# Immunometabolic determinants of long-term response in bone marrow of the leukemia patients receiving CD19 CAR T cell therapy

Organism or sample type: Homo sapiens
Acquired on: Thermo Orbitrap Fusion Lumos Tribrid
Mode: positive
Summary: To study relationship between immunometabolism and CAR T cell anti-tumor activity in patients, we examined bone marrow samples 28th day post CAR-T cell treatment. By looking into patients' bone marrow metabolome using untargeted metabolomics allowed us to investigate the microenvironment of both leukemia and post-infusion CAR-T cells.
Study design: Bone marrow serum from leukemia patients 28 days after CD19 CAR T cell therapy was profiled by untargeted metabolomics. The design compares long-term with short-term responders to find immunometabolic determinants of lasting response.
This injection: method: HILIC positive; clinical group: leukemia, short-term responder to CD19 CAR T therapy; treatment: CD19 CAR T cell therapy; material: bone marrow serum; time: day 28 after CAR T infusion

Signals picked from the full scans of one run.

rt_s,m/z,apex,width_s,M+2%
339,100.1121,1.7e5,22,-
339,538.3499,1.6e5,3,-
340,459.2505,1.2e6,2,-
340,360.2745,4.5e5,2,-
340,441.2403,4.3e5,2,-
340,210.9931,4.1e5,22,-
340,271.0925,3.7e5,6,-
340,287.2371,3.0e5,2,-
340,481.2324,3.0e5,2,-
340,361.2742,2.8e5,2,-
340,534.3165,2.4e5,3,-
340,478.1972,2.4e5,11,-
340,445.1774,2.1e5,16,-
340,332.2432,1.8e5,5,-
340,126.0662,1.8e5,9,-
340,263.1103,1.6e5,12,-
341,488.3063,2.7e5,6,-
341,182.1652,2.7e5,9,-
341,172.0869,2.2e5,3,-
341,134.1175,2.2e5,10,-
341,583.2546,1.4e6,3,-
342,217.1047,2.0e5,16,-
342,532.3325,1.7e5,6,-
342,112.0505,2.8e5,6,-
342,273.1310,2.6e5,6,-
342,417.2402,1.6e5,2,-
343,152.0473,2.8e5,15,-
343,170.1288,6.7e5,13,-
343,236.1760,2.2e5,6,-
344,473.1612,7.6e5,4,-
344,395.0526,2.0e5,6,-
344,270.0574,1.8e5,6,-
344,274.2014,1.6e5,4,-
344,451.1794,7.0e5,4,-
344,264.0494,6.8e5,5,-
344,227.0906,5.2e5,5,-
344,269.2264,2.5e5,3,-
344,99.0917,2.0e5,14,-
344,73.0760,1.8e5,3,-
344,257.0994,1.7e5,6,-
